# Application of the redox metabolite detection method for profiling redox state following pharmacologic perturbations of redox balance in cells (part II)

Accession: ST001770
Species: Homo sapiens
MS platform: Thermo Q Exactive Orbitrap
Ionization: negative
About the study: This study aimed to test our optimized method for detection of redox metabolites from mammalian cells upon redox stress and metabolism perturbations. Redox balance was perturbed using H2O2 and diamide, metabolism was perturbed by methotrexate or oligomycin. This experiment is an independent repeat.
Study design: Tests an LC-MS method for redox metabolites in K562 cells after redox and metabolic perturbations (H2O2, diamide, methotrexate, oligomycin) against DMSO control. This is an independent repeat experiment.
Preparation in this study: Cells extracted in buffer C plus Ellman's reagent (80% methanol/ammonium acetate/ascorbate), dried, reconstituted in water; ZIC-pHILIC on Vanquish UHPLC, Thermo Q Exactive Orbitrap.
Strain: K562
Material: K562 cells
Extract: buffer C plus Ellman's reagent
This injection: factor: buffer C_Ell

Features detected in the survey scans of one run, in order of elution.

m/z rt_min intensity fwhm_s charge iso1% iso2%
200.956 3.59 2.9e5 15 - - -
294.969 3.59 2.1e5 6 - - -
426.832 3.59 1.5e5 11 - - -
281.089 3.59 1.4e5 13 - - -
150.056 3.63 5.8e5 13 - - -
108.975 3.63 5.1e5 21 - - -
431.932 3.63 3.7e5 23 - - -
144.959 3.63 3.0e5 9 - - -
427.172 3.63 2.9e5 17 - - -
686.208 3.63 2.4e5 6 - - -
241.218 3.63 2.2e5 11 - - -
426.700 3.63 2.0e5 10 - - -
450.916 3.63 1.9e5 6 - - -
340.963 3.63 1.4e5 13 - - -
427.970 3.65 1.7e5 17 - - -
212.965 3.66 9.4e5 23 - - -
426.977 3.66 9.2e5 19 - - -
155.963 3.66 9.0e5 19 - - -
126.990 3.66 4.4e5 15 - - -
122.994 3.66 4.2e5 9 - - -
152.994 3.66 4.1e5 15 - - -
322.981 3.66 4.1e5 16 - - -
140.971 3.66 3.9e5 11 - - -
155.988 3.66 3.5e5 15 - - -
85.029 3.66 2.9e5 19 - - -
80.965 3.66 2.8e5 99 - - -
297.153 3.66 2.6e5 11 - - -
326.188 3.66 2.6e5 11 - - -
253.218 3.66 2.3e5 6 - - -
263.955 3.66 1.5e5 11 - - -
152.983 3.70 8.1e5 19 - - -
268.046 3.70 7.3e5 17 - - -
333.092 3.70 6.5e5 14 - - -
106.736 3.70 5.8e5 19 - - -
404.930 3.70 4.5e5 19 - - -
426.707 3.70 2.9e5 4 - - -
98.991 3.70 2.7e5 11 - - -
79.019 3.70 2.5e5 17 - - -
302.967 3.72 6.4e5 21 - - -
293.953 3.72 3.0e5 17 - - -
366.970 3.72 2.2e5 18 - - -
81.046 3.73 9.5e5 103 - - -
139.964 3.73 7.8e5 23 - - -
153.007 3.73 7.8e5 23 - - -
166.051 3.73 5.6e5 11 - - -
95.014 3.73 4.0e5 21 - - -
427.910 3.73 3.6e5 13 - - -
256.237 3.73 2.5e5 6 - - -
308.960 3.75 2.1e5 19 - - -
113.960 3.77 7.1e5 26 - - -
290.957 3.77 6.3e5 16 - - -
141.955 3.77 5.2e5 17 - - -
157.077 3.77 3.4e5 11 - - -
295.964 3.77 2.5e5 17 - - -
618.957 3.77 2.0e5 6 - - -
92.014 3.80 8.3e5 19 - - -
125.997 3.80 4.4e5 21 - - -
335.947 3.84 4.8e5 6 - - -
426.891 3.84 4.7e5 15 - - -
290.105 3.88 9.3e5 17 - - -
109.983 3.88 8.2e5 23 - - -
495.893 3.89 4.6e5 10 - - -
258.008 3.91 8.1e5 6 - - -
197.977 3.95 9.8e5 8 - - -
258.024 3.95 6.7e5 8 - - -
277.996 3.98 9.6e5 6 - - -
286.972 3.98 8.3e5 13 - - -
305.979 3.98 7.0e5 15 - - -
259.963 4.02 9.9e5 4 - - -
231.995 4.19 9.5e5 6 - - -
258.548 4.60 4.7e5 13 - - -
258.497 4.60 3.6e5 19 - - -
396.040 4.67 4.7e5 13 - - -
394.885 4.74 7.7e5 8 - - -
262.977 4.74 4.8e5 11 - - -
382.966 4.79 9.9e5 8 - - -
396.002 4.79 7.1e5 8 - - -
283.264 4.79 4.8e5 6 - - -
147.045 4.83 7.3e5 6 - - -
342.097 4.83 6.8e5 8 - - -
395.053 4.83 5.5e5 15 - - -
814.923 4.86 8.9e5 19 - - -
394.758 4.86 8.3e5 11 - - -
80.965 4.86 7.8e5 13 - - -
237.125 4.86 7.1e5 4 - - -
88.106 4.86 3.7e5 11 - - -
372.957 4.86 3.1e5 11 - - -
144.067 4.90 9.9e5 11 - - -
395.174 4.94 6.2e5 9 - - -
259.971 4.94 3.3e5 6 - - -
307.004 4.95 6.1e5 15 - - -
174.002 4.97 7.1e5 6 - - -
395.180 4.97 5.6e5 14 - - -
173.007 4.97 5.2e5 26 - - -
227.202 4.97 4.8e5 14 - - -
154.996 4.97 4.5e5 17 - - -
322.989 4.97 4.2e5 9 - - -
244.008 4.97 2.8e5 9 - - -
417.951 5.01 3.7e5 6 - - -
277.018 5.01 3.6e5 9 - - -
